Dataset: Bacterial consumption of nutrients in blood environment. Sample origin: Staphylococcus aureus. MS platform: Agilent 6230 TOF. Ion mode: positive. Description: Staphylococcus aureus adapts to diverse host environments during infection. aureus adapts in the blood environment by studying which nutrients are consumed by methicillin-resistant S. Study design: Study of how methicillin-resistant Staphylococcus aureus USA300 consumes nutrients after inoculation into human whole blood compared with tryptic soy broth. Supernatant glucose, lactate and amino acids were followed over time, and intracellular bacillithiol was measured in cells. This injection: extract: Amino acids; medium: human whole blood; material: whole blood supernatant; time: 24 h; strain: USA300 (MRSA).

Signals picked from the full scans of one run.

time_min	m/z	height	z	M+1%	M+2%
2.32	474.379	1.5e4	-	-	-
2.32	522.368	1.1e4	-	-	-
2.32	219.104	1.1e4	-	-	-
2.32	523.201	1.0e4	-	-	-
2.32	182.112	9.1e3	-	-	-
2.32	381.207	6.6e3	-	-	-
2.32	470.369	6.5e3	-	-	-
2.33	520.380	1.7e4	1	39	-
2.33	155.058	9.7e3	-	-	-
2.33	372.256	8.9e3	-	-	-
2.33	296.134	8.1e3	-	-	-
2.33	490.283	7.7e3	-	-	-
2.33	651.449	7.5e3	-	-	-
2.35	393.158	2.9e4	-	-	-
2.35	420.175	8.7e3	-	-	-
2.35	226.121	7.5e3	-	-	-
2.37	284.047	1.3e4	-	-	-
2.37	295.211	8.9e3	-	-	-
2.37	394.156	8.5e3	-	-	-
2.37	545.101	7.9e3	-	-	-
2.37	434.253	7.8e3	-	-	-
2.38	553.303	1.5e4	-	-	-
2.38	507.038	1.4e4	-	-	-
2.38	534.077	9.7e3	-	-	-
2.40	257.116	3.7e4	-	-	-
2.40	200.102	1.5e4	-	-	-
2.42	376.056	1.1e4	-	-	-
2.42	120.047	9.0e3	-	-	-
2.42	163.979	8.9e3	-	-	-
2.42	323.065	8.1e3	-	-	-
2.42	400.133	8.1e3	-	-	-
2.42	523.051	7.6e3	-	-	-
2.42	398.038	7.6e3	-	-	-
2.42	208.076	6.9e3	-	-	-
2.43	224.002	2.8e4	-	-	-
2.43	468.111	2.6e4	-	-	-
2.43	186.065	1.8e4	-	-	-
2.43	169.096	1.1e4	-	-	-
2.43	387.156	8.1e3	-	-	-
2.43	273.022	6.7e3	-	-	-
2.45	412.047	2.2e4	-	-	-
2.45	497.208	1.6e4	-	-	-
2.45	358.984	1.4e4	-	-	-
2.45	189.035	8.9e3	-	-	-
2.45	356.124	8.9e3	-	-	-
2.45	414.045	6.3e3	-	-	-
2.47	200.073	2.0e4	-	-	-
2.47	145.099	1.2e4	-	-	-
2.47	408.185	9.8e3	-	-	-
2.47	165.137	8.7e3	-	-	-
2.47	467.334	8.5e3	-	-	-
2.47	352.121	7.9e3	-	-	-
2.47	408.346	7.5e3	-	-	-
2.47	377.190	6.4e3	-	-	-
2.48	464.321	1.6e4	-	-	-
2.48	280.265	1.2e4	-	-	-
2.48	471.213	7.5e3	-	-	-
2.48	470.111	7.0e3	-	-	-
2.48	388.255	6.9e3	-	-	-
2.50	73.068	2.7e4	-	-	-
2.50	185.095	1.8e4	-	-	-
2.50	149.114	1.4e4	-	-	-
2.50	644.557	1.2e4	1	46	-
2.50	462.216	1.0e4	-	-	-
2.50	340.346	9.8e3	-	-	-
2.50	70.065	7.7e3	-	-	-
2.52	131.108	2.4e4	-	-	-
2.52	181.042	1.8e4	-	-	-
2.52	228.200	1.8e4	-	-	-
2.52	531.392	1.6e4	-	-	-
2.52	222.103	1.0e4	-	-	-
2.52	144.118	8.9e3	-	-	-
2.52	179.159	8.7e3	-	-	-
2.52	460.317	8.4e3	-	-	-
2.52	558.077	7.3e3	-	-	-
2.52	166.103	6.9e3	-	-	-
2.53	116.112	3.2e4	-	-	-
2.53	162.144	2.5e4	-	-	-
2.53	83.060	2.0e4	-	-	-
2.53	400.315	1.0e4	-	-	-
2.53	235.148	8.5e3	-	-	-
2.53	221.098	8.4e3	-	-	-
2.53	488.361	8.0e3	-	-	-
2.53	619.273	7.9e3	-	-	-
2.53	783.498	7.5e3	-	-	-
2.53	71.050	6.9e3	-	-	-
2.55	269.104	3.2e4	1	24	-
2.55	438.301	2.9e4	1	28	-
2.55	107.104	2.7e4	-	-	-
2.55	588.478	2.6e4	-	-	-
2.55	597.292	2.2e4	1	39	-
2.55	349.170	1.9e4	-	-	-
2.55	177.148	1.6e4	-	-	-
2.55	300.207	1.2e4	-	-	-
2.55	520.434	9.3e3	-	-	-
2.55	519.348	7.6e3	-	-	-
2.55	325.324	6.5e3	-	-	-
2.55	152.072	6.4e3	-	-	-
2.57	305.165	2.8e4	1	20	-
2.57	173.073	1.9e4	-	-	-
